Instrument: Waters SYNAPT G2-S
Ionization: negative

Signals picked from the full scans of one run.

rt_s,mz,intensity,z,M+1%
141,121.029,9.4e2,-,-
141,383.133,7.9e2,-,-
141,447.088,6.6e2,-,-
141,375.162,6.5e2,-,-
141,171.065,5.8e2,-,-
141,406.212,4.4e2,-,-
142,190.050,1.6e3,-,-
142,181.013,1.3e3,-,-
142,227.127,8.7e2,-,-
142,269.064,8.6e2,-,-
142,272.989,8.2e2,-,-
142,229.016,6.9e2,-,-
142,147.044,6.4e2,-,-
142,152.034,4.9e2,-,-
142,274.073,4.8e2,-,-
142,317.030,3.5e2,-,-
143,289.036,2.5e3,-,-
143,261.041,2.4e3,-,-
143,353.030,2.1e3,1,16
143,169.086,1.8e3,-,-
143,419.186,1.7e3,-,-
143,595.121,1.7e3,-,-
143,308.074,1.5e3,-,-
143,172.096,1.3e3,-,-
143,524.178,1.0e3,-,-
143,365.178,9.7e2,-,-
143,401.144,9.7e2,-,-
143,263.005,6.3e2,-,-
143,226.016,4.1e2,-,-
145,160.039,4.4e3,1,13
145,241.117,2.6e3,-,-
145,162.022,1.9e3,-,-
145,270.989,1.8e3,-,-
145,285.131,1.5e3,-,-
145,639.178,1.5e3,-,-
145,537.152,1.3e3,-,-
145,211.059,1.3e3,-,-
145,137.024,1.3e3,-,-
145,621.099,1.2e3,1,29
145,306.099,1.1e3,-,-
145,157.049,1.1e3,-,-
145,113.060,9.3e2,-,-
145,313.162,8.4e2,-,-
145,228.086,7.5e2,-,-
145,272.147,6.4e2,-,-
145,191.034,6.3e2,-,-
145,181.086,5.0e2,-,-
145,309.098,4.0e2,-,-
145,360.151,3.5e2,-,-
145,405.135,3.2e2,-,-
145,637.094,2.7e2,-,-
146,347.130,4.2e3,1,17
146,259.026,3.7e3,-,-
146,321.151,2.4e3,-,-
146,164.070,2.4e3,-,-
146,483.090,2.2e3,1,28
146,565.111,1.7e3,-,-
146,427.065,1.2e3,-,-
146,199.096,1.1e3,-,-
146,245.137,1.0e3,-,-
146,399.034,9.3e2,-,-
146,463.082,7.5e2,-,-
146,191.018,7.5e2,-,-
146,259.116,7.3e2,-,-
146,261.132,7.0e2,-,-
146,391.156,3.8e2,-,-
147,212.091,3.6e3,-,-
147,135.044,1.7e3,-,-
147,276.088,1.5e3,-,-
147,177.054,1.3e3,-,-
147,359.130,1.2e3,-,-
147,206.081,1.1e3,-,-
147,361.108,1.1e3,-,-
147,460.155,1.1e3,-,-
147,223.059,1.1e3,-,-
147,171.101,7.3e2,-,-
147,433.201,6.4e2,-,-
147,369.079,5.7e2,-,-
147,229.106,5.7e2,-,-
147,273.074,4.7e2,-,-
148,239.995,4.2e3,-,-
148,523.137,3.2e3,1,31
148,274.001,2.9e3,-,-
148,337.035,2.6e3,-,-
148,279.015,2.4e3,-,-
148,431.186,2.3e3,-,-
148,366.114,2.2e3,-,-
148,389.140,1.5e3,-,-
148,651.109,1.2e3,1,39
148,188.037,1.1e3,-,-
148,333.152,9.9e2,-,-
148,195.065,5.0e2,-,-
148,204.068,4.5e2,-,-
148,244.117,4.0e2,-,-
149,170.081,3.8e3,-,-
149,240.122,3.3e3,-,-
149,302.031,2.0e3,-,-
149,537.188,1.8e3,-,-
149,228.122,1.2e3,-,-
149,429.207,1.1e3,-,-
149,389.137,7.6e2,-,-
149,321.056,7.0e2,-,-
149,211.096,6.0e2,-,-
149,111.008,5.5e2,-,-
149,408.085,4.4e2,-,-
149,247.026,4.1e2,-,-
149,468.182,3.0e2,-,-
150,217.106,4.5e3,1,10
150,405.207,3.9e3,-,-
150,644.097,3.2e3,-,-
150,290.104,2.7e3,-,-
150,157.086,1.9e3,-,-
150,252.086,1.6e3,-,-
150,371.094,1.4e3,-,-
150,308.113,1.3e3,-,-
150,354.156,8.1e2,-,-
150,131.035,6.2e2,-,-
150,159.029,5.5e2,-,-
150,663.090,5.2e2,-,-
150,513.099,4.3e2,-,-
150,157.013,4.0e2,-,-
150,433.165,3.7e2,-,-
150,244.990,3.6e2,-,-
150,379.157,2.8e2,-,-
151,456.151,3.5e3,-,-
151,677.106,3.4e3,-,-
151,222.075,2.1e3,-,-
151,229.143,1.7e3,-,-
151,195.101,1.7e3,-,-
151,149.023,1.3e3,-,-
151,605.088,1.2e3,-,-
151,318.098,1.2e3,-,-
151,529.055,1.2e3,-,-
151,833.273,1.2e3,-,-
151,144.045,1.0e3,-,-
151,699.087,9.5e2,-,-
151,535.102,8.3e2,-,-
151,453.074,8.1e2,-,-
151,133.029,3.1e2,-,-
151,331.100,2.5e2,-,-
152,739.234,2.2e3,-,-
152,371.130,2.0e3,-,-
152,351.065,1.7e3,-,-
152,287.020,1.6e3,-,-
152,707.114,1.2e3,-,-
152,836.287,9.3e2,-,-
152,367.008,8.8e2,-,-
152,127.076,8.6e2,-,-
152,134.036,7.2e2,-,-
152,178.025,6.5e2,-,-
152,149.060,6.5e2,-,-
152,338.037,6.3e2,-,-
152,445.202,5.8e2,-,-
152,301.036,5.5e2,-,-
152,180.039,3.5e2,-,-
152,303.034,3.4e2,-,-
152,329.120,2.6e2,-,-
153,124.040,3.4e3,-,-
153,201.112,3.1e3,-,-
153,463.081,1.9e3,-,-
153,417.191,1.8e3,-,-
153,208.060,1.3e3,-,-
153,139.039,1.1e3,-,-
153,289.162,6.4e2,-,-
153,404.169,5.0e2,-,-
153,262.985,5.0e2,-,-
153,240.999,4.3e2,-,-
153,378.091,3.8e2,-,-
153,459.181,3.1e2,-,-
154,222.025,3.2e3,-,-
154,241.106,1.8e3,-,-
154,417.172,1.8e3,-,-
154,669.192,1.7e3,-,-
154,334.129,7.4e2,-,-
154,345.035,6.1e2,-,-
154,450.106,4.2e2,-,-
154,254.010,2.9e2,-,-
156,397.145,3.3e3,1,17
156,332.113,3.0e3,1,14
156,294.095,2.5e3,-,-
156,179.034,2.2e3,-,-
156,292.119,2.0e3,-,-
156,419.187,1.3e3,-,-
156,257.010,7.0e2,-,-
156,416.160,5.3e2,-,-
156,378.162,4.5e2,-,-
157,335.121,4.1e3,-,-
157,216.979,2.6e3,-,-
157,317.120,1.9e3,-,-
157,590.273,1.8e3,-,-
157,337.147,1.8e3,-,-
157,263.111,1.6e3,-,-
157,349.146,1.5e3,-,-
157,387.124,9.6e2,-,-
157,376.138,7.7e2,-,-
157,369.114,6.1e2,-,-
157,287.053,5.9e2,-,-
157,440.988,5.0e2,-,-
157,269.137,3.7e2,-,-
157,609.138,3.0e2,-,-
157,329.158,2.8e2,-,-
157,341.083,2.8e2,-,-
157,461.233,2.7e2,-,-
158,201.111,3.6e3,-,-
158,275.101,3.2e3,-,-
158,107.049,2.5e3,-,-
158,264.086,2.2e3,-,-
158,217.107,1.9e3,-,-
158,151.039,1.9e3,-,-
158,461.102,1.3e3,-,-
158,390.128,1.3e3,-,-
158,183.102,6.6e2,-,-
158,387.088,4.7e2,-,-
158,257.047,4.2e2,-,-
158,392.130,2.5e2,-,-
159,309.098,1.7e3,-,-
159,431.186,1.6e3,-,-
159,377.178,1.2e3,-,-
159,199.096,1.0e3,-,-
159,271.152,9.6e2,-,-
159,477.096,7.5e2,-,-
159,447.085,6.6e2,-,-
159,177.054,3.3e2,-,-
160,228.122,1.8e3,-,-
160,378.155,1.6e3,-,-
160,309.142,1.3e3,-,-
160,141.054,1.2e3,-,-
160,235.116,1.2e3,-,-
160,355.099,1.0e3,-,-
160,245.137,9.4e2,-,-
160,565.113,6.8e2,-,-
160,283.115,6.5e2,-,-
160,181.086,5.8e2,-,-
160,479.147,4.9e2,-,-
160,143.071,4.5e2,-,-
160,299.147,4.1e2,-,-
161,416.186,4.5e3,-,-
161,241.106,3.5e3,-,-
161,215.091,2.9e3,-,-
161,665.160,2.7e3,1,31
161,333.151,2.0e3,-,-
161,171.101,1.9e3,-,-
161,267.994,9.3e2,-,-
161,242.102,6.0e2,-,-
161,433.200,4.4e2,-,-
161,413.175,3.5e2,-,-
161,261.041,2.6e2,-,-
162,365.080,2.1e3,-,-
162,127.076,1.9e3,-,-
162,609.172,9.9e2,-,-
162,611.093,6.4e2,-,-
162,187.096,6.2e2,-,-
162,145.085,5.8e2,-,-
162,550.958,3.8e2,-,-
162,648.054,3.2e2,-,-
162,331.172,3.1e2,-,-
162,243.031,2.5e2,-,-
163,371.130,4.0e3,1,23
163,206.080,2.1e3,-,-
163,626.071,1.5e3,1,27
163,324.965,1.2e3,-,-
163,231.122,8.9e2,-,-
163,358.092,5.8e2,-,-
163,329.119,5.6e2,-,-
163,534.989,4.0e2,-,-
163,399.121,3.5e2,-,-
163,245.358,2.7e2,-,-
164,113.024,4.4e3,-,-
164,254.047,3.7e3,-,-
164,299.074,2.8e3,-,-
164,306.134,2.6e3,-,-
164,242.010,2.0e3,-,-
164,418.202,1.7e3,-,-
164,162.022,1.2e3,-,-
164,288.142,9.5e2,-,-
164,204.065,8.5e2,-,-
164,385.108,7.7e2,-,-
164,647.190,7.5e2,1,48
164,411.068,3.7e2,-,-
165,334.129,3.0e3,1,17
165,359.130,2.4e3,-,-
165,528.978,2.1e3,1,28
165,111.080,1.8e3,-,-
165,320.113,1.2e3,-,-
165,162.054,1.1e3,-,-
165,341.120,8.1e2,-,-
165,282.131,7.1e2,-,-
165,533.158,6.4e2,-,-
165,402.038,6.2e2,-,-
165,205.006,5.0e2,-,-
165,263.092,3.5e2,-,-
165,245.579,3.4e2,-,-
165,215.127,3.3e2,-,-
165,637.093,3.1e2,-,-
165,447.217,3.1e2,-,-
165,233.970,2.9e2,-,-
167,307.136,2.5e3,-,-
167,282.965,2.1e3,1,21
167,256.116,1.2e3,-,-
167,245.482,6.6e2,-,-
167,245.468,5.6e2,-,-
167,268.989,5.5e2,-,-
167,245.520,5.5e2,-,-
167,204.029,4.7e2,-,-
167,432.184,4.4e2,-,-
167,627.072,4.3e2,-,-
167,245.568,4.1e2,-,-
167,245.455,3.7e2,-,-
167,201.020,3.6e2,-,-
167,121.029,3.2e2,-,-
167,245.537,2.7e2,-,-
168,332.113,1.7e3,1,24
168,378.154,1.7e3,-,-
168,515.039,1.2e3,-,-
168,405.172,1.1e3,-,-
168,491.023,1.1e3,1,23
168,395.024,8.3e2,-,-
168,458.016,7.4e2,-,-
168,429.173,6.5e2,-,-
168,245.505,4.3e2,-,-
168,681.123,4.0e2,-,-
168,647.116,3.5e2,-,-
168,508.050,3.2e2,-,-
168,497.967,2.7e2,-,-
169,535.173,3.1e3,1,28
169,136.039,6.7e2,-,-
169,261.131,5.5e2,-,-
169,685.151,5.2e2,-,-
169,593.063,4.6e2,-,-
169,612.161,3.6e2,-,-
169,353.123,3.0e2,-,-
169,465.096,2.7e2,-,-
170,255.064,4.4e3,-,-
170,699.088,3.2e3,-,-
170,488.149,3.1e3,1,26
170,620.147,2.1e3,-,-
170,666.078,2.0e3,-,-
170,715.057,1.5e3,-,-
170,469.046,1.4e3,-,-
170,392.134,1.1e3,-,-
170,833.271,1.1e3,-,-
170,291.132,1.0e3,-,-
170,348.143,9.7e2,-,-
170,245.546,3.9e2,-,-
170,291.955,3.7e2,-,-
170,649.206,2.9e2,-,-
170,747.108,2.6e2,-,-
171,293.013,3.7e3,1,13
171,243.121,1.9e3,-,-
171,167.034,1.4e3,-,-
171,521.159,1.1e3,-,-
171,202.107,9.1e2,-,-
171,339.030,6.5e2,-,-
171,427.063,6.1e2,-,-
171,137.060,4.6e2,-,-
171,433.204,3.9e2,-,-
171,296.007,3.3e2,-,-
171,449.013,3.1e2,-,-
171,304.119,3.1e2,-,-
171,229.016,2.6e2,-,-
172,123.044,4.2e3,1,10
172,263.147,1.8e3,-,-
172,495.967,1.7e3,-,-
172,373.145,1.7e3,-,-
172,132.045,1.6e3,-,-
172,446.987,1.4e3,-,-
172,418.202,1.3e3,-,-
172,213.111,1.2e3,-,-
172,227.126,1.1e3,-,-
172,295.126,9.9e2,-,-
172,415.154,8.8e2,-,-
172,358.194,5.6e2,-,-
172,249.009,5.2e2,-,-
172,269.148,5.1e2,-,-
172,406.204,4.5e2,-,-
172,245.562,3.2e2,-,-
172,154.014,3.1e2,-,-
173,625.131,1.5e3,1,37
173,251.101,1.3e3,-,-
173,367.138,9.3e2,1,27
173,614.181,9.0e2,-,-
173,283.152,9.0e2,-,-
173,509.030,4.9e2,-,-
173,462.960,3.5e2,-,-
174,319.135,4.0e3,-,-
174,547.138,2.2e3,-,-
174,223.059,1.7e3,-,-
174,335.164,1.4e3,-,-
174,404.168,4.4e2,-,-
174,338.037,2.7e2,-,-
175,849.266,2.9e3,1,40
175,335.168,1.4e3,-,-
175,289.036,8.4e2,-,-
175,347.167,6.3e2,-,-
175,279.015,3.5e2,-,-
175,301.034,3.4e2,-,-
175,543.034,3.4e2,-,-
175,245.436,2.9e2,-,-
176,913.128,4.5e3,-,-
176,713.067,2.2e3,1,41
